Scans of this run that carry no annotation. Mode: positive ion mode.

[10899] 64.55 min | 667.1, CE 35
m/z	intensidad [%]
269.0	5
323.0	12
330.1	7
345.1	100

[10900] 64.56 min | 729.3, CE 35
m/z	intensidad [%]
653.2	6
697.2	100
698.2	37

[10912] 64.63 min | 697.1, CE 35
m/z	intensidad [%]
260.1	9
330.1	13
345.1	100
353.1	16

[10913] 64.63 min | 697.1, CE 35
m/z	intensidad [%]
260.0	9
330.1	10
345.1	100
346.0	11
353.0	18

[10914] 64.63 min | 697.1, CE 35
m/z	intensidad [%]
260.0	11
261.1	10
262.1	4
330.0	14
331.0	10
332.1	11
345.1	100
346.0	92
347.1	88
353.0	15
354.0	14
355.1	14

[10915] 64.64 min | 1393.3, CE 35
m/z	intensidad [%]
585.3	60
759.1	14
777.2	26
877.2	21
937.4	100
1185.4	16
1231.1	87
1375.2	17

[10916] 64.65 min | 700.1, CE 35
m/z	intensidad [%]
260.1	10
261.1	8
262.1	6
330.0	13
331.1	13
332.1	10
345.1	90
346.1	100
347.1	99
348.1	27
353.0	17
354.0	18
355.0	18
356.0	5

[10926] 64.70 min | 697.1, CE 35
m/z	intensidad [%]
260.0	8
330.0	13
345.0	100
353.1	17

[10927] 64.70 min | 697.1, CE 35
m/z	intensidad [%]
260.0	8
330.1	11
345.0	100
346.1	7
353.0	17

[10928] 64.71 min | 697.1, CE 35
m/z	intensidad [%]
260.0	10
261.1	8
330.1	12
331.1	11
332.1	6
345.1	100
346.1	96
347.1	47
353.0	19
354.0	16
355.0	7

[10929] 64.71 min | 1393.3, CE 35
m/z	intensidad [%]
873.4	48
877.2	33
937.3	100
1099.2	14
1231.6	15
1342.1	31

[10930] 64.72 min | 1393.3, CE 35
m/z	intensidad [%]
704.5	35
818.5	15
878.4	22
937.5	14
938.2	58
1031.3	17
1050.0	29
1099.5	97
1231.1	100
1232.1	27
1261.5	62
1317.1	59
1342.9	38
1353.2	54

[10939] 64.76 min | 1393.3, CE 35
m/z	intensidad [%]
777.2	15
937.2	40
1049.1	16
1099.0	10
1171.0	11
1231.3	100
1260.8	25

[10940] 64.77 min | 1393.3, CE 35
m/z	intensidad [%]
665.0	6
758.8	16
761.0	8
905.0	9
937.3	100
938.3	7
1099.4	12
1231.4	55
1232.2	22
1293.2	5
1365.3	6

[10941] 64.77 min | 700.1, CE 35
m/z	intensidad [%]
260.0	10
261.0	10
262.1	6
330.1	12
331.1	12
332.1	9
345.1	94
346.1	100
347.1	89
348.1	17
353.0	17
354.1	16
355.0	15

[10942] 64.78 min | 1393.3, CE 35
m/z	intensidad [%]
937.2	15
938.3	29
1036.6	13
1051.2	29
1100.2	27
1232.0	100
1262.4	9
1330.5	13
1352.6	6

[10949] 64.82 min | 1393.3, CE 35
m/z	intensidad [%]
575.2	25
726.3	9
760.5	7
877.3	11
878.2	21
937.3	100
938.4	45
1049.5	15
1099.6	65
1113.0	18
1231.2	63
1232.0	19
1262.2	19
1366.3	7

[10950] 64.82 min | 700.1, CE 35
m/z	intensidad [%]
260.0	10
261.0	10
262.1	6
330.0	12
331.0	11
332.1	9
345.1	93
346.1	100
347.1	99
348.1	20
353.0	15
354.0	15
355.0	16

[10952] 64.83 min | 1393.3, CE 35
m/z	intensidad [%]
654.6	31
877.5	17
937.9	100
938.6	43
1050.2	13
1100.3	83
1101.7	20
1261.9	18
1362.3	41
1376.0	40

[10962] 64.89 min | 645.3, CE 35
m/z	intensidad [%]
490.2	5
522.0	16
613.1	100
627.2	21

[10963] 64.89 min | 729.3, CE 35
m/z	intensidad [%]
653.2	5
697.2	100

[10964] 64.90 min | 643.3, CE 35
m/z	intensidad [%]
611.2	100
625.2	7

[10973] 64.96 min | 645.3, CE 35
m/z	intensidad [%]
490.1	6
522.0	20
595.3	9
613.2	100
627.3	18

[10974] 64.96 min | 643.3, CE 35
m/z	intensidad [%]
611.2	100
625.2	8

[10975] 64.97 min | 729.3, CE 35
m/z	intensidad [%]
653.2	5
697.2	100

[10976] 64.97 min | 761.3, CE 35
m/z	intensidad [%]
371.3	5
606.2	8
608.2	9
638.2	46
697.2	15
700.2	4
727.1	8
728.7	15
729.3	100
743.3	14

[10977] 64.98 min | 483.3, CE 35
m/z	intensidad [%]
291.2	42
305.1	53
357.2	49
371.3	55
402.8	77
437.4	43
439.0	40
447.3	53
452.8	56
455.4	50
465.3	100
466.2	60
469.2	87
483.3	80

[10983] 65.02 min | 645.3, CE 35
m/z	intensidad [%]
490.0	6
522.2	18
595.2	8
613.2	100
627.1	22

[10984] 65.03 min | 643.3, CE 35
m/z	intensidad [%]
611.2	100
625.2	10

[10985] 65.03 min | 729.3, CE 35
m/z	intensidad [%]
653.1	6
696.6	16
697.2	100

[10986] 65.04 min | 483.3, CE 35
m/z	intensidad [%]
169.1	33
307.1	47
344.3	82
364.1	53
380.1	45
437.1	61
442.1	78
447.7	39
452.5	62
455.1	49
461.6	38
465.4	100
467.4	70
483.2	53

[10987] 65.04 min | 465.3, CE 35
m/z	intensidad [%]
305.1	13
311.1	27
313.0	11
321.5	12
326.2	16
358.8	11
392.3	12
405.3	23
421.0	11
423.6	13
447.2	100
448.6	44
451.2	18
465.3	23

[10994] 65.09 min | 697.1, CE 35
m/z	intensidad [%]
260.0	8
330.0	13
345.1	100
353.0	17

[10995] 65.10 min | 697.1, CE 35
m/z	intensidad [%]
260.1	8
330.0	11
345.1	100
346.0	16
353.0	17

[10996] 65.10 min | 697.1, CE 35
m/z	intensidad [%]
260.0	8
261.0	8
330.0	13
331.1	11
332.1	5
345.1	100
346.1	93
347.1	40
353.0	19
354.0	17
355.0	6

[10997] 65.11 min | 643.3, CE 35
m/z	intensidad [%]
611.2	100
625.3	9

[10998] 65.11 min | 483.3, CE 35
m/z	intensidad [%]
211.7	18
255.3	34
307.3	19
344.3	24
385.2	20
390.9	34
393.2	32
405.5	21
425.0	24
439.5	22
455.6	33
460.2	33
465.3	100
469.7	15

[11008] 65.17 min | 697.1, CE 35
m/z	intensidad [%]
260.0	9
330.0	14
345.1	100
353.1	16

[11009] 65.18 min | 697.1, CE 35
m/z	intensidad [%]
260.0	8
330.1	10
345.1	100
346.1	12
353.0	17

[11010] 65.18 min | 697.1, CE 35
m/z	intensidad [%]
260.0	10
261.0	7
330.1	12
331.1	11
332.1	5
345.1	97
346.1	100
347.1	42
353.0	18
354.0	18
355.1	6

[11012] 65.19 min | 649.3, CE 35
m/z	intensidad [%]
325.2	11
469.1	13
492.1	5
552.0	8
555.4	9
575.4	7
589.1	5
605.3	10
611.5	7
617.2	29
620.2	5
631.2	100
636.5	8
640.3	7

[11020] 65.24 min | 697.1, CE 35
m/z	intensidad [%]
260.1	9
330.1	12
345.1	100
353.0	16

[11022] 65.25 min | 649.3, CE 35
m/z	intensidad [%]
215.2	8
307.4	11
325.1	20
460.4	7
469.4	8
539.4	7
595.6	9
599.0	12
605.5	10
613.1	8
617.1	76
618.2	7
630.4	15
631.2	100

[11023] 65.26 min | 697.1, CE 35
m/z	intensidad [%]
260.0	9
330.0	11
345.1	100
346.1	14
353.0	17

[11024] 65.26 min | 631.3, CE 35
m/z	intensidad [%]
215.1	22
233.1	18
305.3	14
307.3	60
323.2	24
341.3	29
349.3	24
359.3	13
391.3	17
415.3	73
433.2	71
451.3	100
469.3	35
613.3	12

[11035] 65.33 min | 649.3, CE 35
m/z	intensidad [%]
233.2	7
324.9	9
434.4	8
451.4	6
460.2	6
469.3	25
477.9	10
483.3	7
486.9	6
490.5	7
492.2	8
539.0	6
617.2	34
631.2	100

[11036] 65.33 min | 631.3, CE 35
m/z	intensidad [%]
215.1	26
233.2	15
307.2	63
323.2	23
341.2	31
349.3	25
359.3	15
377.3	14
391.3	17
397.3	12
415.3	77
433.2	61
451.2	100
469.2	27

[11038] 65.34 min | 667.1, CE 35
m/z	intensidad [%]
230.0	4
269.0	8
323.0	14
325.1	8
330.0	8
345.1	100
469.2	16
486.9	5
631.2	7
648.7	5

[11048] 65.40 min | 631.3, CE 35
m/z	intensidad [%]
215.1	25
233.1	17
307.2	70
323.3	26
341.3	31
349.2	25
359.2	16
377.1	17
391.3	19
397.3	14
415.3	83
433.2	61
451.3	100
469.4	22

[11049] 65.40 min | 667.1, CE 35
m/z	intensidad [%]
230.0	4
269.1	8
323.0	14
325.2	8
330.1	8
345.1	100
469.2	16
486.9	4
631.1	7
648.7	5

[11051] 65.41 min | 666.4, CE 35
m/z	intensidad [%]
230.0	4
269.0	8
323.0	15
330.1	8
345.1	100

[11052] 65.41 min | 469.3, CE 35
m/z	intensidad [%]
159.0	10
173.0	11
213.2	13
215.1	30
233.2	21
305.2	10
307.2	100
323.2	12
341.2	16
359.3	12
397.3	11
415.3	41
433.2	50
451.2	59

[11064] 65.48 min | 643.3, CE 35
m/z	intensidad [%]
611.2	100

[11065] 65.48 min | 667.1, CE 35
m/z	intensidad [%]
230.0	4
269.0	7
323.0	13
325.2	6
330.1	8
345.1	100
469.3	13
486.8	5
631.2	6

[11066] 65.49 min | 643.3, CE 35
m/z	intensidad [%]
611.4	30
612.2	100

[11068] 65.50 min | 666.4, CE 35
m/z	intensidad [%]
230.0	4
269.1	8
323.0	14
330.0	8
345.1	100

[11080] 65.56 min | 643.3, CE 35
m/z	intensidad [%]
611.2	100

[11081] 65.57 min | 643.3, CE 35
m/z	intensidad [%]
611.2	51
612.2	100

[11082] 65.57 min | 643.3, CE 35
m/z	intensidad [%]
612.5	16
613.2	100

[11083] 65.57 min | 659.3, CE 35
m/z	intensidad [%]
583.3	12
599.3	4
627.1	100
641.3	4

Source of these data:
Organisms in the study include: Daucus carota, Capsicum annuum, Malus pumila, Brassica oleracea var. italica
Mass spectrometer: LTQ-FT (Thermo Fisher Scientific)
This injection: organism: Spinacia oleracea; tissue: shoot; isolate: KDRI2022_SE62_KP013
Project: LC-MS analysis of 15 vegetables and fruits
